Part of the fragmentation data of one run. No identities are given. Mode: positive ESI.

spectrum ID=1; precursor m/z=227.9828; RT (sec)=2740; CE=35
Ion m/z | Height
:-: | :-:
186.8580 | 999
209.1042 | 84
210.1359 | 70

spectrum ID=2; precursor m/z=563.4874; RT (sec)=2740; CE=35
Ion m/z | Height
:-: | :-:
255.2907 | 999
545.0391 | 726
325.4031 | 673
527.5652 | 627
174.9781 | 543
545.9085 | 460
491.5480 | 459
543.7764 | 406
517.6142 | 350
482.1407 | 350
505.2690 | 325
522.0171 | 324
529.4348 | 323
487.2813 | 323
242.0681 | 296
534.7087 | 295
470.2620 | 269
479.3433 | 241

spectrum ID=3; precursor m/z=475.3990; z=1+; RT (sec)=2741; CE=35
Ion m/z | Height
:-: | :-:
430.3598 | 999
396.2828 | 711
437.2287 | 669
429.3303 | 626
457.3297 | 626
372.2601 | 415
335.1237 | 286
416.4635 | 286

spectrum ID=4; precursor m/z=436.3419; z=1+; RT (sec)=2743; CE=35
Ion m/z | Height
:-: | :-:
391.0597 | 999
418.3582 | 108
419.3931 | 68
398.9750 | 39
417.4132 | 34
427.3469 | 34
197.1745 | 32

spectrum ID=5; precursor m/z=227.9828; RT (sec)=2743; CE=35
Ion m/z | Height
:-: | :-:
186.8268 | 999
210.1824 | 76
209.1182 | 54

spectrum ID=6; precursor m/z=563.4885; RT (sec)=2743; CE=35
Ion m/z | Height
:-: | :-:
313.1309 | 999
371.0140 | 260
505.3774 | 259
461.4946 | 195
408.0249 | 167
281.3018 | 166
309.3794 | 146
325.3282 | 120
545.5095 | 120

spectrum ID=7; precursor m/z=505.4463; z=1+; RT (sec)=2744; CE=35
Ion m/z | Height
:-: | :-:
313.0371 | 999
491.2654 | 296
459.9674 | 263
488.3297 | 197
462.5592 | 146
485.0268 | 127
487.3251 | 127
389.1046 | 117
411.2604 | 88
458.8390 | 87
357.2282 | 87
489.1563 | 87
280.1120 | 77

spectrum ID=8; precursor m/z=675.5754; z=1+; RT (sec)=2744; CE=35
Ion m/z | Height
:-: | :-:
659.4499 | 999
311.2823 | 919
656.7124 | 591
668.9260 | 478
619.4238 | 420
252.8136 | 343
660.2002 | 340
645.6315 | 226
623.4561 | 195

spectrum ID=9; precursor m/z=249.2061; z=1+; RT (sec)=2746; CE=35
Ion m/z | Height
:-: | :-:
173.0075 | 999
114.9576 | 309
231.1727 | 170
116.9026 | 130
175.0068 | 104
101.0578 | 63
207.2001 | 49

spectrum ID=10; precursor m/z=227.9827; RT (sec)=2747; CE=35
Ion m/z | Height
:-: | :-:
186.9284 | 999
209.1837 | 111
210.1391 | 73

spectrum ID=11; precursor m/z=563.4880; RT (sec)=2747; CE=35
Ion m/z | Height
:-: | :-:
545.0549 | 999
313.1337 | 800
475.5817 | 639
309.3079 | 551
325.3320 | 466
481.8242 | 405
549.2064 | 388
526.1370 | 337
482.5488 | 319
324.3626 | 319
476.4847 | 319
489.3857 | 302
452.9360 | 302
369.1525 | 287
298.6976 | 268
517.1318 | 268
503.6956 | 200
535.2050 | 200

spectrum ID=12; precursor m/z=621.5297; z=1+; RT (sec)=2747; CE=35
Ion m/z | Height
:-: | :-:
313.2433 | 999
254.8172 | 965
488.4242 | 923
344.3499 | 716
429.0988 | 689
589.5615 | 584
607.9156 | 453
563.2701 | 288

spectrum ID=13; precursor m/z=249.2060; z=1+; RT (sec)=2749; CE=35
Ion m/z | Height
:-: | :-:
173.0106 | 999
114.8862 | 298
231.1160 | 154
116.9245 | 139
175.0553 | 132
203.1705 | 37
161.0124 | 35
221.0345 | 34

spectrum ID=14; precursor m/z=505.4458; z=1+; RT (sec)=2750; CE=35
Ion m/z | Height
:-: | :-:
313.3499 | 999
296.2633 | 301
311.6730 | 282
424.0372 | 281
403.9053 | 263
480.7802 | 263
463.0409 | 243
213.0428 | 243
369.4223 | 226
174.9926 | 226
291.2466 | 208
495.9420 | 206
153.0549 | 205
165.2126 | 167
205.2202 | 167
254.9635 | 148

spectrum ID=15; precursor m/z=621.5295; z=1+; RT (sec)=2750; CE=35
Ion m/z | Height
:-: | :-:
603.4227 | 999
261.3158 | 306
577.3650 | 272
270.7980 | 210
371.2675 | 210
585.1570 | 195
563.6070 | 161

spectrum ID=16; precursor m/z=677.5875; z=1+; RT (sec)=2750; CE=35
Ion m/z | Height
:-: | :-:
647.4258 | 999
629.2126 | 824
650.8793 | 821
427.1504 | 719
656.9349 | 627
578.2224 | 626
560.4088 | 388
397.7240 | 387
425.4476 | 349
511.9124 | 309

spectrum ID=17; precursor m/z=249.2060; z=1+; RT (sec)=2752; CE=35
Ion m/z | Height
:-: | :-:
172.9707 | 999
114.9551 | 389
231.0679 | 202
175.1562 | 100
117.0148 | 85
100.9324 | 70
221.0659 | 53
190.9980 | 44
207.9394 | 43

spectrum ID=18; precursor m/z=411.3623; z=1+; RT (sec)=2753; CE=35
Ion m/z | Height
:-: | :-:
393.3551 | 999
253.3124 | 135
388.0887 | 112
163.1607 | 79
329.6888 | 77
159.0691 | 76
369.9381 | 76
383.2353 | 56
175.1049 | 53
295.3032 | 50
394.2698 | 46
177.0089 | 44
225.1492 | 38
147.1222 | 35
384.6928 | 32
233.0401 | 32
239.3012 | 32

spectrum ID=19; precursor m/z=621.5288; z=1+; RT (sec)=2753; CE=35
Ion m/z | Height
:-: | :-:
313.0858 | 999
603.0608 | 824
591.9435 | 387
366.7252 | 289
221.2360 | 289
605.7398 | 250
479.1912 | 230
371.0963 | 211

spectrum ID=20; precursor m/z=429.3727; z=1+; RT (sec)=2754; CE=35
Ion m/z | Height
:-: | :-:
411.4683 | 999
393.4590 | 304
410.8442 | 265
289.3129 | 265
203.0566 | 232
303.2834 | 173
221.2146 | 167
323.4032 | 164
341.4214 | 141
363.3182 | 115
199.2569 | 82
317.1031 | 78
337.2550 | 77
259.1674 | 74
366.1251 | 73
339.3477 | 69
387.7198 | 68
179.0972 | 64

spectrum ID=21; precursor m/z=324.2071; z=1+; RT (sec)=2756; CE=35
Ion m/z | Height
:-: | :-:
268.1278 | 999

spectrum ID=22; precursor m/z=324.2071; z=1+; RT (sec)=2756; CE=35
Ion m/z | Height
:-: | :-:
268.1241 | 999
269.1415 | 472
212.1350 | 34

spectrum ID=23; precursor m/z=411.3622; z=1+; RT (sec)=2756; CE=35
Ion m/z | Height
:-: | :-:
393.4507 | 999
173.1427 | 152
157.1674 | 151
189.1597 | 140
201.2285 | 124
367.4217 | 120
267.1993 | 109
370.2004 | 105
175.0089 | 92
163.1078 | 89
353.3741 | 82
184.9839 | 82
143.0685 | 78
258.2974 | 74
352.0012 | 70
325.3907 | 62
364.9878 | 62
145.0536 | 62

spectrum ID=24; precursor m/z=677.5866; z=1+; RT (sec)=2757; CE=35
Ion m/z | Height
:-: | :-:
485.0996 | 999
648.4114 | 999
596.0796 | 920
654.0198 | 842
464.6798 | 765
535.6769 | 531

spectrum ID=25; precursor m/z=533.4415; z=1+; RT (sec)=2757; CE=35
Ion m/z | Height
:-: | :-:
515.0363 | 999
282.2439 | 619
354.2275 | 423
525.0566 | 368
516.5186 | 340
463.6798 | 282
372.0435 | 252

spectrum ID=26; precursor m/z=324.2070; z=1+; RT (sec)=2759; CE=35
Ion m/z | Height
:-: | :-:
268.1577 | 999
212.1314 | 40

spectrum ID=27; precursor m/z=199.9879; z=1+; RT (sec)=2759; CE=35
Ion m/z | Height
:-: | :-:
158.8804 | 999
182.1184 | 54
82.9957 | 37
172.0829 | 31

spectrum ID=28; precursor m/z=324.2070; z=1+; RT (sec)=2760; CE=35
Ion m/z | Height
:-: | :-:
268.1281 | 999
269.1950 | 581
212.1027 | 43
307.2428 | 36

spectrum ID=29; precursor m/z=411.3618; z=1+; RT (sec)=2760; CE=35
Ion m/z | Height
:-: | :-:
393.3853 | 999
189.1173 | 388
157.1125 | 282
370.2219 | 230
253.2776 | 200
388.0522 | 184
281.2815 | 153
224.9489 | 138
173.1349 | 137
349.0132 | 130
123.1009 | 123
142.1127 | 122
145.1230 | 122
163.1285 | 114
201.1186 | 107
233.1675 | 99
337.7330 | 99
190.9618 | 99

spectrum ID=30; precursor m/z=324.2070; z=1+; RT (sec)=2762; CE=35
Ion m/z | Height
:-: | :-:
268.1295 | 999
212.1335 | 37

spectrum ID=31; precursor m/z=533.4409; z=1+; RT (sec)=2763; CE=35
Ion m/z | Height
:-: | :-:
514.5517 | 999
505.3297 | 964
516.4258 | 821
460.4197 | 789
458.4627 | 461
337.3673 | 426
310.7499 | 216

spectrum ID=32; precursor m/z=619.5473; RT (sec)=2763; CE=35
Ion m/z | Height
:-: | :-:
529.5417 | 999
578.7922 | 887
610.8244 | 605
607.0828 | 497
476.3751 | 496
564.1473 | 424
482.1301 | 423
400.2479 | 283

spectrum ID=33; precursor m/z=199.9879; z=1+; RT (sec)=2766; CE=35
Ion m/z | Height
:-: | :-:
158.8767 | 999
182.0591 | 65

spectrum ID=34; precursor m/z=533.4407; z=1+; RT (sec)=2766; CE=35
Ion m/z | Height
:-: | :-:
488.2836 | 999
513.1234 | 814
482.8137 | 569
284.1017 | 531
341.3428 | 526
419.0585 | 472
492.1906 | 464
475.0436 | 462
502.4102 | 355
312.8958 | 354
509.9709 | 307
471.5375 | 276
524.8797 | 275
283.1570 | 214

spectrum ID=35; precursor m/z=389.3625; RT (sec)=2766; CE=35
Ion m/z | Height
:-: | :-:
371.1740 | 999
372.0321 | 432
313.0239 | 345
348.0469 | 321
254.8298 | 277
374.2787 | 154
343.0236 | 118
378.9640 | 84
328.8072 | 80
225.2523 | 75
354.0259 | 69
293.3103 | 59
177.1830 | 59
233.1978 | 59
187.0143 | 55
333.2738 | 54
285.1375 | 54
162.8130 | 49

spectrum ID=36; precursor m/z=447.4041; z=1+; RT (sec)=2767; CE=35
Ion m/z | Height
:-: | :-:
429.2377 | 999
195.2020 | 235
255.0600 | 226
411.3729 | 212
313.1240 | 197
349.3656 | 152
279.0313 | 129
438.5005 | 121
197.1081 | 121
370.8666 | 106
427.2042 | 106
365.8412 | 98
369.1909 | 84
253.1861 | 83
402.0498 | 83

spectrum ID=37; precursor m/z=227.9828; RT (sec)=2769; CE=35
Ion m/z | Height
:-: | :-:
186.9397 | 999
210.1473 | 78

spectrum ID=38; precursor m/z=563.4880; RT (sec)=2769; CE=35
Ion m/z | Height
:-: | :-:
255.1357 | 999
545.5416 | 870
526.9313 | 809
518.6522 | 733
313.3327 | 645
271.1831 | 488
312.1519 | 433
251.3004 | 433
517.2660 | 406
535.8806 | 404
428.0140 | 353
429.2498 | 323
544.6990 | 297
549.0892 | 297
534.6253 | 241
370.9185 | 216

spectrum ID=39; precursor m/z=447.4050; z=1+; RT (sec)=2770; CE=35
Ion m/z | Height
:-: | :-:
429.4798 | 999
313.0697 | 681
255.0944 | 555
393.3604 | 390
323.1513 | 266
329.3143 | 217
384.3281 | 177
415.9680 | 163
138.9376 | 151
289.0217 | 138
212.8530 | 113
203.0605 | 113
418.9899 | 100
438.9651 | 88

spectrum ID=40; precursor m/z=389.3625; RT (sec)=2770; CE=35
Ion m/z | Height
:-: | :-:
371.1534 | 999
255.1602 | 539
343.2816 | 343
372.3629 | 304
313.1330 | 260
347.9061 | 199
367.4034 | 145
345.3896 | 143
335.1158 | 130
175.0510 | 122
376.8694 | 114
351.2812 | 99
311.2574 | 91
232.9559 | 91
203.0697 | 76
380.0670 | 76
117.0414 | 76
201.0423 | 68

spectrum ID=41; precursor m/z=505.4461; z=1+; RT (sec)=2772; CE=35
Ion m/z | Height
:-: | :-:
486.7975 | 999
492.9467 | 834
477.4105 | 763
481.7159 | 588
254.9648 | 516
455.9898 | 483
447.2299 | 483
232.7899 | 480
466.6764 | 449
381.3614 | 448
370.9566 | 448
360.9635 | 412
322.9978 | 344
254.2160 | 342
463.6772 | 310

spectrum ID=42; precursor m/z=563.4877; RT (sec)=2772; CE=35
Ion m/z | Height
:-: | :-:
545.7416 | 999
512.2835 | 782
313.1524 | 776
517.7465 | 641
239.2741 | 617
544.8823 | 615
254.9477 | 530
535.8088 | 499
527.9777 | 418
265.0123 | 362
247.1223 | 361
551.4669 | 360
388.2596 | 333
527.2427 | 277
286.9483 | 277

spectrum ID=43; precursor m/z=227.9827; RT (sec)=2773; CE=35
Ion m/z | Height
:-: | :-:
186.9807 | 999
209.1325 | 100
210.1486 | 78
207.0367 | 72
80.8997 | 33
171.0794 | 31

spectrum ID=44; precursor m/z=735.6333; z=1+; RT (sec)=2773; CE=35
Ion m/z | Height
:-: | :-:
677.3120 | 999
419.4473 | 763
686.6763 | 527
341.0125 | 468
613.1434 | 409

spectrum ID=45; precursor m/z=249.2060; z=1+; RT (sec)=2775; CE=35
Ion m/z | Height
:-: | :-:
172.9223 | 999
114.9357 | 405
231.0693 | 189
116.9908 | 141
174.9294 | 118
207.9187 | 38

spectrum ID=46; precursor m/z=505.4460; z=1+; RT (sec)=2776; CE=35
Ion m/z | Height
:-: | :-:
255.0453 | 999
488.2987 | 520
460.2801 | 370
487.3909 | 355
313.2504 | 316
486.2721 | 198
311.2093 | 197
469.8975 | 197
463.2083 | 157
478.0515 | 140
474.8401 | 115
330.7668 | 92
451.1014 | 90
371.0878 | 90
356.2793 | 90
429.1182 | 90
502.7027 | 65

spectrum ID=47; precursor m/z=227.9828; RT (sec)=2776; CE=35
Ion m/z | Height
:-: | :-:
186.9149 | 999
209.1697 | 104
210.0928 | 94
207.0320 | 48

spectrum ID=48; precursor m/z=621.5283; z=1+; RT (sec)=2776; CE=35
Ion m/z | Height
:-: | :-:
602.9214 | 999
598.5387 | 962
313.1806 | 682
451.3367 | 479
603.5355 | 412
545.4533 | 354
589.8283 | 291
410.0124 | 290
592.3920 | 231
425.1909 | 227
232.8278 | 209

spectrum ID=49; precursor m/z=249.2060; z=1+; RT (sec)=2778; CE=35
Ion m/z | Height
:-: | :-:
172.9593 | 999
114.9337 | 360
117.0097 | 116
175.0293 | 106
231.0953 | 85
207.8825 | 41
203.0878 | 35

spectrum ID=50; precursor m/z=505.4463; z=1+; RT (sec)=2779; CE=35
Ion m/z | Height
:-: | :-:
313.2695 | 999
487.1172 | 780
376.2943 | 315
470.3816 | 312
488.1000 | 262
484.5081 | 244
370.6590 | 205
419.2106 | 180
460.4213 | 156
431.3672 | 156
282.2343 | 155
310.2704 | 144
472.7732 | 131
251.0855 | 119
405.2645 | 119
461.4099 | 119
266.0403 | 107

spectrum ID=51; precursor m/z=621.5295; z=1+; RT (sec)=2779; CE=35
Ion m/z | Height
:-: | :-:
487.1287 | 999
499.7607 | 788
592.9324 | 788
254.8992 | 787
576.1015 | 735
312.8755 | 679
563.3125 | 640
210.9549 | 573
438.5247 | 520
603.5096 | 520
558.2753 | 467
411.2856 | 466
233.1778 | 360

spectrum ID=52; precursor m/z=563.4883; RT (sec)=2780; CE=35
Ion m/z | Height
:-: | :-:
313.0388 | 999
545.1782 | 859
548.7672 | 568
533.3974 | 523
421.3116 | 420
472.4123 | 419
521.9095 | 400
440.3522 | 398
465.8283 | 378
554.9531 | 357
517.5190 | 315
369.2437 | 271
445.7433 | 271
255.1126 | 271
303.1378 | 250
546.3729 | 250
310.7116 | 249
535.4834 | 249

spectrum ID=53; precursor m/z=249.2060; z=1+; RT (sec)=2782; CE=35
Ion m/z | Height
:-: | :-:
172.9566 | 999
114.9112 | 333
117.0059 | 113
231.0046 | 112
203.1362 | 52
174.9515 | 52
193.0300 | 33
191.2040 | 31

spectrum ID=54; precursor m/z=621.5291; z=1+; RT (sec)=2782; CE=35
Ion m/z | Height
:-: | :-:
313.1224 | 999
447.0060 | 951
335.3013 | 861
309.3858 | 634
255.1716 | 593
371.3419 | 589
383.6916 | 589
458.1329 | 586
577.6158 | 542
603.1130 | 495
558.9843 | 371

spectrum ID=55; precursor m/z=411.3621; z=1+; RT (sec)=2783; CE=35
Ion m/z | Height
:-: | :-:
393.4623 | 999
383.1656 | 241
156.9724 | 182
387.3571 | 138
294.3581 | 135
275.0778 | 134
368.0533 | 133
189.1056 | 107
237.2191 | 101
279.3050 | 96
147.0442 | 90
310.2945 | 90
203.1808 | 86
162.9978 | 85
213.0941 | 75
378.8899 | 75
365.9171 | 69
257.1794 | 64

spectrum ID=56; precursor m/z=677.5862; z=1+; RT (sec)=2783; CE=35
Ion m/z | Height
:-: | :-:
660.5072 | 999
573.4288 | 889
667.9700 | 887
560.2009 | 587
634.3613 | 502
598.1188 | 501
649.5922 | 501
655.6208 | 497
428.6837 | 460
619.3005 | 370

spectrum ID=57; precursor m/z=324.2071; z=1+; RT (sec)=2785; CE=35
Ion m/z | Height
:-: | :-:
268.1289 | 999
212.1146 | 34

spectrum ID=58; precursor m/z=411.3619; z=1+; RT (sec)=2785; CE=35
Ion m/z | Height
:-: | :-:
393.4759 | 999
392.8382 | 341
369.9723 | 290
383.3771 | 286
171.2065 | 217
388.8122 | 189
271.1406 | 180
227.1761 | 167
197.0391 | 125
363.3832 | 113
177.0831 | 101
202.9378 | 96
375.2666 | 95
241.1840 | 89
253.2847 | 89
175.1002 | 83
131.1341 | 77
382.4251 | 71

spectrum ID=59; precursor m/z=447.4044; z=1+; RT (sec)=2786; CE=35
Ion m/z | Height
:-: | :-:
429.3208 | 999
313.1828 | 624
411.5066 | 319
401.9771 | 316
255.2353 | 244
385.6837 | 149
361.2508 | 140
430.4411 | 130
343.3151 | 130
384.2485 | 120
404.1972 | 111
295.2458 | 102
389.3336 | 101
342.3416 | 92
383.4035 | 92

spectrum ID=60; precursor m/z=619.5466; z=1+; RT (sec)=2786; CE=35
Ion m/z | Height
:-: | :-:
426.8896 | 999
309.3093 | 861
601.2985 | 751
574.9267 | 676
559.3000 | 675
310.9151 | 561
320.1332 | 521
610.8767 | 444
587.7670 | 369

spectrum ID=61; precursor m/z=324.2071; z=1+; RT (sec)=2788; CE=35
Ion m/z | Height
:-: | :-:
268.1437 | 999

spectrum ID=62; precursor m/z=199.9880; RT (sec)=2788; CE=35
Ion m/z | Height
:-: | :-:
158.8901 | 999
182.0106 | 67
96.9054 | 31

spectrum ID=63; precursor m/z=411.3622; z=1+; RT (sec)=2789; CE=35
Ion m/z | Height
:-: | :-:
392.8598 | 999
253.2884 | 338
144.8791 | 330
271.2193 | 321
402.2648 | 304
216.0948 | 302
353.3488 | 246
329.7311 | 242
383.3919 | 197
396.0574 | 187
329.0156 | 176
177.1205 | 176
158.8412 | 166
394.9998 | 166
375.4525 | 155
387.9430 | 155
156.8915 | 143
187.1879 | 134

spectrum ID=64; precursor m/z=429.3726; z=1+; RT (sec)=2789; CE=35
Ion m/z | Height
:-: | :-:
411.4121 | 999
235.1833 | 108
417.4027 | 106
175.0976 | 70
407.7467 | 65
253.0436 | 65
383.2421 | 62
288.9660 | 59
239.0633 | 52
333.8110 | 50
386.1918 | 50
419.8363 | 47
229.1260 | 44
385.4053 | 44
137.0692 | 38
246.8858 | 38
221.1266 | 38
243.1048 | 35

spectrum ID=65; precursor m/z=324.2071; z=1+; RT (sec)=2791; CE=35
Ion m/z | Height
:-: | :-:
268.1086 | 999

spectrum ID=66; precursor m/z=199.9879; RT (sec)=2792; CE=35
Ion m/z | Height
:-: | :-:
158.9090 | 999

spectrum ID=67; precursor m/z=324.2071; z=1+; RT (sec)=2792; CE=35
Ion m/z | Height
:-: | :-:
268.1619 | 999
269.1711 | 469

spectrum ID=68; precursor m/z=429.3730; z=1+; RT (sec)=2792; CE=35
Ion m/z | Height
:-: | :-:
411.4642 | 999
393.3203 | 154
383.3242 | 123
295.3441 | 101
220.2497 | 80
271.2712 | 76
310.1411 | 60
412.3925 | 57
285.0013 | 57
189.0706 | 52
371.2958 | 49
243.0190 | 44
265.3125 | 41
133.0331 | 41
219.0140 | 38
214.8319 | 33
227.0863 | 33
299.3468 | 30

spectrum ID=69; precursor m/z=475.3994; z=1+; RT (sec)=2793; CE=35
Ion m/z | Height
:-: | :-:
457.2267 | 999
465.8547 | 907
434.2084 | 423
444.1789 | 362
429.4862 | 330
337.1156 | 299
370.8054 | 274
460.7973 | 268

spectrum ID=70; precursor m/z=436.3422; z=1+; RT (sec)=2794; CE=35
Ion m/z | Height
:-: | :-:
391.1691 | 999
418.2825 | 161
419.2171 | 90
225.0686 | 47
315.1459 | 35
370.1868 | 34

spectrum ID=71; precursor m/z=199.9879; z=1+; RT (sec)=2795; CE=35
Ion m/z | Height
:-: | :-:
158.8132 | 999
182.1269 | 34

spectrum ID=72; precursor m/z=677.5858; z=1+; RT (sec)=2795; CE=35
Ion m/z | Height
:-: | :-:
426.4687 | 999
311.3304 | 752
630.0760 | 530
661.2576 | 464
427.1819 | 461
588.5477 | 292
561.0879 | 265

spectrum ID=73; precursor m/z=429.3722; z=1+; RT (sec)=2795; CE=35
Ion m/z | Height
:-: | :-:
411.3820 | 999
393.4105 | 252
410.3451 | 203
327.3032 | 132
347.3352 | 102
401.3809 | 94
247.2831 | 91
309.3218 | 88
371.3724 | 76
386.0350 | 68
285.3139 | 66
406.4902 | 58
221.2107 | 54
252.8647 | 54
419.7021 | 50
177.1801 | 48
288.2617 | 47
189.0405 | 47

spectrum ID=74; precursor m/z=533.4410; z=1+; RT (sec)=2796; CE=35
Ion m/z | Height
:-: | :-:
515.3997 | 999
519.6232 | 398
165.1479 | 366
449.4735 | 362
524.6336 | 362
325.3209 | 352
488.3998 | 330
339.6923 | 206
283.7074 | 205
220.7446 | 188
516.2271 | 187

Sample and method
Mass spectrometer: LTQ-FT (Thermo Fisher Scientific)
Sample: a blank or control run
Project: LC-MS analysis of parsley
Repository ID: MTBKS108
